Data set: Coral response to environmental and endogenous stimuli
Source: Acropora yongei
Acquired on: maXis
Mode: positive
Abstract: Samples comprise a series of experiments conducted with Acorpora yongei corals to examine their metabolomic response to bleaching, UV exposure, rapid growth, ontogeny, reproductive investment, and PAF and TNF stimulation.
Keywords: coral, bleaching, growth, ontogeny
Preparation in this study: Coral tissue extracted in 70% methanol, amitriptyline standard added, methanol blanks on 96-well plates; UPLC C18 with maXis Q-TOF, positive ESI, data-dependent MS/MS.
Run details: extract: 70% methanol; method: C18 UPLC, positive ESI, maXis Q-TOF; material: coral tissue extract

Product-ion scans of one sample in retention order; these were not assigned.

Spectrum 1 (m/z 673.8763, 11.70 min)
  Ion m/z Intensity
  129.988       209
  150.978       174
  158.964       327
  200.952       596
  226.950      1000
  242.918       171
  243.938       147
  250.958       162
  265.962       608
  268.962       145
  293.207       136
  294.934       242
  301.930       139
  333.276       162
  333.952       177
  336.921       398
  352.896       136
  362.924       218
  378.911       150
  380.901       145
  430.903       145
  438.960       174
  453.230       153
  490.866       177
  498.905       145
  514.905       156
  572.853       165
  582.909       150

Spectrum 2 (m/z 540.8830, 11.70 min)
  Ion m/z Intensity
  129.986        73
  132.983       149
  135.002       298
  158.963       593
  159.965       114
  161.175        89
  162.941       119
  200.952      1000
  202.985        89
  226.954       249
  229.962        92
  239.974       135
  243.936        95
  261.106       127
  265.957       236
  267.095       100
  270.116        46
  270.964       149
  273.107       138
  277.180        62
  310.931        98
  336.934        68
  362.917       146
  367.219       111
  433.834       144
  434.883       125
  523.257        92
  538.383        87

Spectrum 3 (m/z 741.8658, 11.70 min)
  Ion m/z Intensity
  117.998       147
  136.116       188
  150.126       200
  158.966       376
  174.936       141
  200.955       306
  226.949      1000
  243.939       165
  263.194       171
  265.960       591
  327.143       156
  333.964       150
  335.967       165
  336.928       523
  342.064       138
  354.925       165
  362.923       550
  378.898       144
  404.909       365
  430.910       221
  442.930       244
  446.455       138
  469.919       177
  489.896       179
  515.954       144
  528.917       150
  556.862       144
  573.873       144

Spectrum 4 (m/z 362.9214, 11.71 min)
  Ion m/z Intensity
   90.980       134
  123.113       140
  134.090       175
  137.114       108
  149.125       172
  150.844        99
  158.963      1000
  169.134       137
  179.144       196
  217.104        99
  226.950       471
  228.128        56
  228.228        61
  228.950       158
  230.060       167
  232.064       275
  240.050       257
  241.057        85
  242.048       298
  301.163       140
  346.203       193
  361.160       289

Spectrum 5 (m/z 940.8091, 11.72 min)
  Ion m/z Intensity
  226.950      1000
  235.122       119
  265.963       119
  311.009       116
  362.924       304
  378.897       157
  430.906       608
  437.190       106
  446.897       119
  469.935       113
  498.890       296
  540.867       108
  566.889       134
  567.902       131
  582.852       119
  599.848       144
  634.877       137
  648.596       111
  663.839       113
  666.816       113
  704.384       113
  708.488       108
  736.835       111
  770.852       121
  787.848       131
  800.850       113
  804.865       214
  809.920       111

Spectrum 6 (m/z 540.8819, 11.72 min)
  Ion m/z Intensity
  107.970       196
  129.988       167
  135.001       180
  157.064       131
  158.966       137
  197.976       121
  200.954      1000
  201.954       177
  226.949       258
  243.946       154
  265.957       180
  268.940       118
  270.974       212
  272.917       114
  278.172       144
  321.238       206
  336.913       173
  380.956       118
  434.896       180
  443.194        88
  538.393       114
  539.308       147
  539.350       190

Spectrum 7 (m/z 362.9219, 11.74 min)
  Ion m/z Intensity
   90.977       215
  111.085       118
  158.964      1000
  159.035       104
  159.973       133
  177.149       122
  179.139       124
  189.012        62
  212.049       113
  226.950       264
  230.058       180
  231.063       135
  232.062        91
  233.073       102
  240.052       113
  242.053        98
  256.260        69
  305.134        80
  305.203       118
  320.105       149
  331.263        89
  344.221        91
  361.237        62

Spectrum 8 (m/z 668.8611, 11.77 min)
  Ion m/z Intensity
  158.964       319
  226.951      1000
  227.951       195
  227.997       174
  265.972        99
  284.918        94
  294.952       246
  301.150       106
  311.933       113
  327.904       106
  352.901       178
  362.922       446
  395.882       122
  420.880       103
  430.909       561
  432.915        99
  451.331       113
  465.219       101
  498.895       416
  527.899       134
  564.569       106
  566.888       117
  567.892       106
  635.913       120
  660.803       113
  665.390       115
  666.453        99
  667.298       108

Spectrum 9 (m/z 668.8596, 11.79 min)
  Ion m/z Intensity
  158.965       181
  226.952      1000
  227.955       106
  265.960        88
  276.942        92
  294.936       160
  326.946        86
  362.926       645
  364.934        77
  375.927        83
  379.928        92
  399.177        90
  430.917       435
  437.169        83
  464.918        83
  472.886       101
  498.896       158
  499.925       106
  531.191        83
  566.892       154
  567.883        90
  571.859        88
  587.546        83
  594.858        99
  604.253        81
  610.383       104
  634.865       111
  635.882        83

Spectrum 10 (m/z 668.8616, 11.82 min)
  Ion m/z Intensity
  158.965       247
  159.968       131
  174.934       129
  226.951      1000
  227.210       177
  227.951       239
  294.943       332
  297.009       116
  298.905       131
  341.980       170
  352.893       134
  362.931       854
  366.331       113
  430.911       784
  431.913       118
  446.897       144
  447.908       126
  467.225       116
  485.068       113
  498.905       208
  499.876       136
  561.857       152
  566.889       332
  567.868       139
  598.840       123
  625.357       131
  665.447       165
  666.483       146

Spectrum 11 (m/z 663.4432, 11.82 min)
  Ion m/z Intensity
  135.002       157
  158.962       146
  175.013       149
  184.889       168
  200.951       293
  226.951       282
  227.954       182
  239.962       163
  252.876       144
  265.959       257
  352.899       155
  357.916       174
  362.929       293
  430.924       174
  439.202       503
  495.259       690
  496.262       287
  497.274       163
  537.133       155
  549.010       146
  551.325      1000
  552.329       660
  597.526       204
  598.387       168
  607.397       547
  608.400       461
  609.404       414
  663.449       439

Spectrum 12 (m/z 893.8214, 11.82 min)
  Ion m/z Intensity
  158.967       204
  226.950      1000
  276.956       153
  294.948       176
  352.890       227
  362.916       241
  362.953       156
  363.924       278
  404.911       145
  420.887       150
  430.913       224
  474.970       198
  485.910       139
  488.876       164
  489.888       147
  498.909       156
  566.881       136
  567.902       176
  624.855       136
  631.114       142
  634.863       147
  685.461       161
  686.439       150
  686.498       147
  687.443       133
  702.869       156
  702.974       159
  812.828       249

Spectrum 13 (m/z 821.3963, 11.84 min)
  Ion m/z Intensity
  158.103        84
  158.965        71
  164.143        70
  200.943        85
  218.920        90
  226.952       342
  242.924        74
  265.972       117
  276.936        87
  295.947        79
  430.909       105
  434.888        84
  483.207        90
  489.891        71
  498.909        65
  537.904        67
  540.885        79
  547.836        68
  659.820        78
  676.850        82
  684.159        79
  685.295        78
  685.435      1000
  685.946        79
  686.434       315
  687.453       210
  736.793        79
  815.594        70

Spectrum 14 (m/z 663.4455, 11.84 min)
  Ion m/z Intensity
  158.965       155
  200.940       129
  216.924       124
  226.952       340
  235.101       121
  253.981       137
  258.070       116
  336.927       152
  352.893       150
  362.929       124
  420.880       126
  441.207       116
  489.897       134
  495.266       425
  497.259       142
  507.747       139
  551.328      1000
  551.412       129
  552.337       325
  599.449       124
  607.400       325
  608.395       479
  609.396       175
  610.197       131
  617.499       119
  629.390       121
  660.649       131
  661.468       126

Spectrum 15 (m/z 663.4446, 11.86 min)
  Ion m/z Intensity
  209.121       173
  216.925       149
  223.074       155
  226.952       509
  227.948       149
  258.905       164
  320.871       164
  327.082       143
  336.927       155
  354.906       161
  362.925       202
  394.898       173
  404.314       155
  414.842       158
  414.895       155
  430.920       196
  486.915       149
  495.264       402
  496.265       182
  497.258       158
  550.952       149
  551.328      1000
  552.340       202
  555.581       149
  556.853       167
  557.860       182
  607.387       631
  608.388       339

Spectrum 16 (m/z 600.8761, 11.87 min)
  Ion m/z Intensity
  111.117        67
  158.965       171
  160.963        88
  200.946        84
  226.953      1000
  227.273        61
  265.780        68
  266.196        69
  270.977        76
  294.935       159
  296.944        71
  307.153        57
  336.923        92
  362.926       327
  363.941        69
  394.881        69
  424.168        76
  430.917       284
  431.921       103
  438.352        59
  451.212        67
  471.882        73
  498.253        69
  498.892       109
  515.222        61
  533.381        64
  559.533        67
  566.893       113

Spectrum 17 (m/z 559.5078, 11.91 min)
  Ion m/z Intensity
  158.963       683
  177.091       286
  200.954       519
  216.920       609
  217.935       270
  218.916       576
  226.951      1000
  227.963       212
  288.145       201
  294.938       190
  298.929       175
  342.930       259
  352.889       217
  353.076       196
  354.877       180
  357.183       275
  369.155       280
  391.264       217
  420.888       275
  421.182       259
  431.909       201
  434.896       222
  444.054       339
  446.208       222
  514.744       196
  516.511       153
  517.511       217
  557.535       201

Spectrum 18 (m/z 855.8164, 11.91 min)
  Ion m/z Intensity
  226.953      1000
  252.120       132
  295.108       162
  336.927       168
  354.900       153
  362.928       318
  378.909       153
  379.922       156
  390.096       159
  404.927       129
  405.945       171
  420.880       144
  430.912       271
  447.903       400
  469.926       159
  498.884       168
  514.888       156
  515.907       168
  566.899       144
  583.862       221
  597.356       182
  605.888       132
  635.837       144
  645.944       162
  812.902       138
  813.861       150
  828.781       153
  839.097       159

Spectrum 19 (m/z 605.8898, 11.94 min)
  Ion m/z Intensity
  129.989       239
  158.966        83
  174.947       120
  186.998       100
  197.975       187
  198.981        96
  200.950      1000
  200.989       107
  218.919       107
  226.950       385
  239.099       115
  242.918        91
  243.940        91
  254.076        89
  264.047       111
  265.965       311
  266.959       185
  273.960       135
  336.926       335
  338.101        87
  341.009       100
  362.919       104
  383.918       102
  389.169       115
  404.935       167
  434.896       104
  490.840       111
  540.866        96

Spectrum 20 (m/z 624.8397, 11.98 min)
  Ion m/z Intensity
  107.966       160
  146.999       124
  158.963       163
  175.951       166
  200.952       298
  216.923       298
  217.935       127
  218.917       135
  226.951      1000
  227.960       133
  242.924       130
  265.957       163
  288.916       138
  294.929       146
  297.232       133
  315.214       152
  325.163       152
  348.220       135
  352.415       130
  353.091       171
  354.885       135
  363.271       163
  404.931       168
  433.226       135
  463.345       138
  486.375       141
  559.527       135
  608.522       133

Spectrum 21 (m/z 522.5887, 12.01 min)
  Ion m/z Intensity
  123.040       126
  158.961        85
  186.090        79
  196.078        79
  200.950       121
  226.939        52
  226.960        94
  227.957        88
  252.878        90
  252.976        92
  253.886        74
  254.981        74
  262.868        79
  270.315       103
  283.280        43
  304.265        76
  305.182       116
  317.202        78
  322.194        61
  450.214        40
  452.251        83
  456.115        54
  464.372        45
  478.232        74
  519.327        78
  519.776        85
  520.593        43
  522.595      1000

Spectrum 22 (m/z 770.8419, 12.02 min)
  Ion m/z Intensity
  129.990        38
  136.107        31
  150.128        30
  158.964       145
  160.970        27
  226.950      1000
  227.954        61
  236.996        31
  242.924        32
  294.938       149
  333.309        32
  362.923       498
  363.276        27
  363.922        63
  378.954        29
  430.910       548
  431.908        61
  432.951        28
  469.925        28
  498.896        84
  501.910        40
  505.523        35
  559.334        32
  566.897        79
  570.897        30
  634.884        33
  651.853        28
  713.592        37

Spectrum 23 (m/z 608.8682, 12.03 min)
  Ion m/z Intensity
  135.006       201
  158.967       145
  200.951       380
  200.982       195
  226.952       450
  227.951       181
  228.952       150
  228.997       153
  249.157       142
  259.911       167
  265.958       187
  268.945       275
  268.982       161
  294.933       147
  336.925      1000
  362.930       411
  389.294       142
  401.938       139
  404.913       552
  406.943       190
  439.957       150
  446.888       147
  471.937       150
  472.899       334
  515.894       164
  537.916       153
  573.391       142
  607.313       159

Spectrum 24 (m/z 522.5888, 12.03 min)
  Ion m/z Intensity
  129.988        53
  132.986        48
  158.959        65
  162.940        59
  190.962        71
  197.079        59
  200.952        68
  218.917        71
  224.002        22
  226.957        47
  230.920        50
  236.986        53
  248.890        49
  252.903        42
  293.135        52
  317.035        43
  321.130        54
  373.949        68
  385.181        77
  388.195        64
  413.266        41
  463.112        37
  519.326        49
  520.379        37
  522.593      1000

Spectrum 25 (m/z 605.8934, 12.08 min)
  Ion m/z Intensity
  107.970       146
  158.962       303
  174.940       180
  197.979       151
  198.979       151
  200.950       563
  226.950      1000
  227.961       183
  242.928       109
  265.962       551
  268.018       186
  268.938       137
  280.988       131
  282.314       120
  309.020       111
  310.908       151
  336.927       143
  369.134       126
  375.210       129
  377.195       171
  400.930       117
  402.956       131
  436.892       160
  472.900       111
  537.440       137
  546.906       114
  573.342       186
  603.459       149

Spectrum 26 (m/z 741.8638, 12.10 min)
  Ion m/z Intensity
  129.990       187
  158.963       318
  200.952       348
  226.950      1000
  242.924       171
  265.961       712
  266.959       191
  266.982       194
  268.941       157
  294.926       154
  333.950       167
  336.925       562
  337.937       141
  347.256       197
  362.925       174
  363.932       147
  401.936       311
  404.920       395
  420.889       147
  438.198       161
  443.937       217
  479.051       164
  491.886       174
  497.245       171
  540.899       207
  650.149       164
  673.060       161
  718.851       147

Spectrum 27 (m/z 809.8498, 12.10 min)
  Ion m/z Intensity
  150.126       822
  158.965       323
  200.953       175
  226.950      1000
  265.962       606
  266.963       175
  294.945       201
  295.943       142
  307.175       183
  336.928       601
  337.951       148
  362.927       523
  363.947       157
  401.942       405
  404.925       189
  430.913       175
  447.908       240
  469.938       358
  472.894       189
  500.909       175
  515.896       222
  559.882       160
  572.535       157
  581.940       151
  634.869       142
  715.882       160
  742.682       142
  778.764       142

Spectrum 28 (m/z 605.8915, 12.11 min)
  Ion m/z Intensity
  124.913       184
  128.955       138
  129.986       376
  197.972       218
  198.962       161
  200.951       724
  201.946       167
  226.954       572
  230.936       218
  235.133       155
  237.146       187
  243.948       132
  265.963      1000
  268.969       121
  315.157       184
  336.921       348
  361.169       132
  365.224       138
  394.238       207
  406.896       164
  421.427       118
  430.926       124
  447.912       141
  470.824       195
  536.304       144
  541.330       164
  546.240       144
  603.409       178

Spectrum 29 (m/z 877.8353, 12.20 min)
  Ion m/z Intensity
  106.953       165
  129.981       158
  158.966       134
  226.950      1000
  227.957       238
  265.965       275
  294.941       246
  347.144       187
  362.923       277
  378.900       126
  401.939       287
  404.921       255
  405.916       161
  422.252       122
  430.916       192
  432.935       126
  446.893       146
  469.921       348
  498.912       131
  508.935       146
  537.920       312
  540.888       209
  566.879       144
  575.849       153
  577.981       117
  605.907       122
  608.876       185
  875.766       126

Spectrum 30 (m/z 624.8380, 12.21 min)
  Ion m/z Intensity
  122.943       157
  129.989       143
  135.000       157
  158.962       524
  158.982       151
  161.016       134
  200.951       336
  216.922       745
  217.923       143
  218.917       157
  226.951      1000
  231.056       160
  251.125       162
  267.183       132
  270.981       219
  281.950       168
  300.921       171
  336.921       140
  337.161       157
  337.931       132
  354.903       140
  420.908       132
  422.285       137
  427.910       143
  434.888       134
  478.855       154
  598.416       230
  622.424       148

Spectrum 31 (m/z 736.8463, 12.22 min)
  Ion m/z Intensity
  158.961       382
  226.952      1000
  227.966       110
  265.958       142
  336.923       165
  352.899       147
  354.884       150
  355.094       179
  362.926       434
  363.922       147
  364.930       197
  396.893       124
  400.943       156
  430.913       566
  431.922       214
  459.031       113
  463.886       171
  498.898       231
  499.902       142
  558.840       142
  566.883       459
  567.896       156
  608.859       127
  634.890       251
  635.883       133
  698.847       121
  702.857       332
  733.494       130

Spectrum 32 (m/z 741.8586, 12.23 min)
  Ion m/z Intensity
  106.944       140
  129.994       153
  158.959       251
  200.950       322
  226.949      1000
  242.925       113
  265.964       517
  266.962       113
  270.973       121
  296.977       106
  311.925       106
  336.928       591
  337.935       113
  341.696       137
  362.927       470
  393.297       111
  400.206       145
  401.941       448
  404.908       425
  430.919       248
  433.224       108
  446.896       135
  469.919       227
  499.879       142
  624.082       116
  629.563       121
  635.881       121
  738.813       156

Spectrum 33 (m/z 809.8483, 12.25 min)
  Ion m/z Intensity
  129.987       130
  135.103       240
  150.127       834
  151.134       147
  158.965       140
  159.974       128
  198.958       161
  200.947       247
  226.950      1000
  265.960       881
  266.970       175
  268.956       133
  294.936       431
  303.102       126
  336.928       499
  362.923       305
  366.893       130
  401.936       338
  404.913       531
  430.908       667
  446.883       200
  469.922       492
  472.903       200
  472.966       158
  488.886       130
  537.899       145
  540.888       145
  582.864       124

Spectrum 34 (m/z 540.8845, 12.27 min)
  Ion m/z Intensity
  129.990       169
  130.972       103
  132.965       132
  135.000       121
  158.966       116
  159.942       106
  162.948       106
  197.979       124
  200.950      1000
  216.922       116
  226.950       393
  226.984       161
  239.973       127
  242.929       145
  262.081       129
  265.961       121
  266.968       111
  268.932       145
  272.886       113
  276.147       132
  293.138       116
  298.914       172
  299.303       119
  329.241       161
  370.164       116
  479.294       142
  497.341       106
  508.256       150

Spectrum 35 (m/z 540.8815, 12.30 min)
  Ion m/z Intensity
   90.975        82
  129.988       372
  132.966        64
  135.002       172
  158.962       195
  182.129        77
  195.090        88
  197.977        64
  200.921        61
  200.953      1000
  201.949        67
  226.951       323
  230.760        73
  243.018        71
  243.940        70
  250.095        70
  265.964       202
  266.973        82
  268.924        70
  268.957        74
  269.136        82
  270.977        77
  293.071        73
  295.940        64
  311.108        80
  315.257        59
  509.255        62
  539.309        59

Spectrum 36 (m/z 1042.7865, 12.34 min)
  Ion m/z Intensity
  158.964       193
  226.950       897
  228.962       216
  242.920       216
  294.955       156
  362.930       538
  363.928       249
  379.172       163
  390.950       213
  430.915       970
  431.917       169
  498.905       807
  500.918       252
  566.896       535
  605.877       206
  608.930       203
  634.875       840
  635.904       169
  702.873      1000
  770.850       518
  770.896       189
  770.992       186
  771.816       166
  771.862       219
  771.910       186
  838.832       286
  906.832       163
  907.816       166

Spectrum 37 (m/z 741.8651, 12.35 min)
  Ion m/z Intensity
  158.965       175
  200.954       504
  226.951      1000
  227.951       105
  228.956       134
  242.932       182
  265.960       496
  268.938       129
  268.970       141
  333.946       105
  336.923       280
  349.276       136
  362.926       195
  392.222       118
  399.193       129
  403.315       108
  404.906       180
  430.905       260
  437.193       149
  469.933       139
  472.900       113
  473.358       141
  498.911       157
  547.976       167
  576.968       118
  592.841       113
  629.525       131
  650.880       113

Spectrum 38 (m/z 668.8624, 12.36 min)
  Ion m/z Intensity
  158.965       167
  175.957       103
  226.952      1000
  227.955       105
  295.790       122
  336.938       103
  362.927       442
  363.933        96
  382.236        83
  422.879        83
  428.076       100
  430.912       515
  443.250       139
  465.215        90
  469.905        96
  470.445        85
  491.127        83
  498.903       229
  499.925        96
  551.925       113
  566.892       269
  570.875       103
  624.826       103
  634.862       139
  634.893       214
  636.390       103
  666.566       137
  666.627        92

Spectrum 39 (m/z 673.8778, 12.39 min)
  Ion m/z Intensity
  129.983       187
  163.079       161
  200.950       461
  200.985       167
  218.920       191
  226.949      1000
  227.966       167
  243.937       164
  265.962       967
  266.966       224
  267.962       161
  268.948       211
  281.185       171
  307.150       177
  310.922       187
  333.953       174
  336.924       856
  339.126       167
  352.899       234
  354.901       151
  399.193       151
  401.953       154
  420.892       207
  430.915       207
  447.916       157
  492.363       167
  503.875       161
  613.535       157

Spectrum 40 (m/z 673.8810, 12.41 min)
  Ion m/z Intensity
  129.987       220
  158.967       177
  197.978       107
  200.952      1000
  226.949       734
  228.955       118
  243.944       136
  265.960       425
  267.968       141
  268.938       116
  284.978       134
  336.926       282
  337.924       123
  355.927       105
  362.926       198
  366.894       132
  368.883       120
  375.302       116
  376.942       125
  401.127       127
  401.939       148
  430.908       130
  436.877       100
  439.886       125
  443.922       100
  575.939       127
  644.501       139
  671.593       155

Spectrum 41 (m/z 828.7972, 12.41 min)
  Ion m/z Intensity
  158.959       208
  167.015       249
  174.936       166
  216.919       193
  226.949      1000
  281.932       226
  336.912       241
  352.892       389
  362.930       619
  420.884       385
  430.918       532
  433.921       166
  488.859       208
  489.869       211
  490.864       253
  499.901       185
  516.871       211
  540.898       170
  544.496       181
  556.872       630
  557.891       196
  566.893       279
  608.878       166
  615.077       166
  634.878       196
  647.845       215
  706.825       174
  804.959       170

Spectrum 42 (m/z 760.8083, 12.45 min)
  Ion m/z Intensity
  158.963       295
  200.944       155
  226.950      1000
  227.952       190
  228.946       178
  265.955       181
  270.974       418
  294.935       211
  323.145       143
  337.928       149
  350.072       175
  352.903       284
  354.900       170
  362.920       465
  363.924       158
  369.197       155
  404.914       158
  409.001       158
  410.859       161
  420.905       143
  421.888       211
  430.917       333
  506.858       152
  610.842       158
  615.586       143
  647.765       222
  680.851       152
  757.462       181

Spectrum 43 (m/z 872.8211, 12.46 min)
  Ion m/z Intensity
  158.963       241
  166.101       104
  226.951      1000
  227.956       104
  242.918       101
  294.934       106
  295.947       134
  336.918       101
  362.927       219
  363.928       109
  363.955       104
  365.076       125
  393.298       104
  430.915       413
  498.892       191
  566.880       248
  585.157       101
  598.850       120
  599.829       132
  634.866       106
  634.906       134
  635.872       134
  702.868       255
  738.155       101
  741.896       116
  762.852       104
  770.835       175
  838.853       193

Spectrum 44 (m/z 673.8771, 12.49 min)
  Ion m/z Intensity
  129.984       140
  158.964       174
  197.969       318
  198.962       162
  200.951       333
  216.928       165
  221.119       184
  226.951       682
  227.960       162
  242.927       171
  265.961      1000
  266.962       196
  268.966       181
  270.974       156
  304.970       153
  336.931       614
  337.921       150
  362.922       153
  369.171       184
  401.928       206
  430.905       146
  439.140       174
  442.943       193
  490.853       168
  498.875       159
  498.915       146
  537.867       140
  627.394       162

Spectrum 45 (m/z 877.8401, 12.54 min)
  Ion m/z Intensity
  158.963       165
  159.965       156
  217.101       146
  226.947      1000
  227.954       171
  243.939       187
  265.960       203
  268.962       146
  333.941       152
  336.922       327
  357.885       152
  362.923       159
  401.939       257
  404.909       587
  405.908       181
  422.877       178
  430.911       355
  469.922       289
  472.900       600
  473.868       146
  540.888       460
  566.886       273
  605.886       171
  608.877       295
  647.890       165
  702.877       156
  783.874       165
  860.548       149

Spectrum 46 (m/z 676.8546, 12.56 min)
  Ion m/z Intensity
  158.967       183
  174.946       189
  200.952       354
  226.953       482
  243.933       143
  265.961       467
  268.925       232
  270.976       283
  294.941       342
  310.899       210
  336.925       402
  337.924       165
  338.924       165
  362.926       357
  378.876       128
  401.934       168
  403.270       189
  404.911      1000
  430.918       335
  447.885       192
  447.915       171
  469.918       210
  472.900       723
  474.029       162
  515.880       146
  541.911       131
  543.200       152
  635.905       137

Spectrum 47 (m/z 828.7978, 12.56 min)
  Ion m/z Intensity
  162.098       202
  182.997       231
  184.075       252
  216.919       202
  218.914       235
  226.954      1000
  229.232       294
  239.955       198
  249.160       210
  265.958       210
  265.990       219
  294.939       361
  336.922       332
  352.897       210
  355.896       193
  362.929       550
  375.934       202
  420.882       731
  422.885       214
  430.916       538
  431.919       487
  447.887       235
  480.898       219
  490.852       344
  615.846       198
  634.861       240
  639.926       248
  679.589       252

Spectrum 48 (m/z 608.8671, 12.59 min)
  Ion m/z Intensity
  129.987       193
  130.019        77
  132.987        80
  135.002        89
  158.965       162
  197.969        90
  200.952      1000
  202.994        74
  226.951       412
  227.950        96
  242.923        77
  244.916        86
  265.957       143
  266.981        74
  270.977       219
  336.923       207
  362.924       197
  378.888        77
  379.926        83
  383.001        74
  430.905        83
  472.153       107
  523.602        86
  551.310        79
  573.333        90
  577.424        86
  589.041        79
  606.396       142

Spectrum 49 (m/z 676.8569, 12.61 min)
  Ion m/z Intensity
  107.965       134
  125.137       152
  209.080       185
  226.949       945
  265.962       331
  268.966       152
  270.974       158
  311.932       137
  336.926      1000
  338.968       164
  361.271       137
  362.913       331
  401.929       428
  404.912       641
  405.924       271
  441.114       152
  464.321       164
  469.908       146
  469.938       225
  470.927       176
  472.901       453
  498.905       134
  515.895       155
  538.887       195
  566.875       222
  608.870       137
  640.401       198
  663.449       161

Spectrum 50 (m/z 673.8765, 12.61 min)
  Ion m/z Intensity
  129.984       180
  158.963       592
  181.083       141
  197.978       150
  200.952      1000
  226.950       826
  243.939       132
  249.145       132
  265.961       457
  267.099       135
  271.977       153
  299.197       147
  310.917       171
  312.945       168
  336.923       363
  362.925       372
  371.031       159
  400.892       159
  401.251       162
  430.907       144
  431.909       141
  482.091       138
  498.910       198
  655.578       147
  670.516       138
  670.938       159
  671.387       141
  672.301       147

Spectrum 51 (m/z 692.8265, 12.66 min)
  Ion m/z Intensity
  200.958       112
  216.922       259
  218.915       117
  226.951      1000
  265.965       124
  270.878       149
  284.904       127
  286.909       124
  294.933       183
  298.908       127
  299.087       120
  321.152       129
  321.249       120
  333.196       141
  336.936       141
  352.890       332
  362.925       139
  363.931       115
  366.904       217
  404.906       176
  435.876       127
  472.900       120
  490.883       137
  546.830       120
  566.896       120
  605.476       132
  608.872       139
  636.699       122
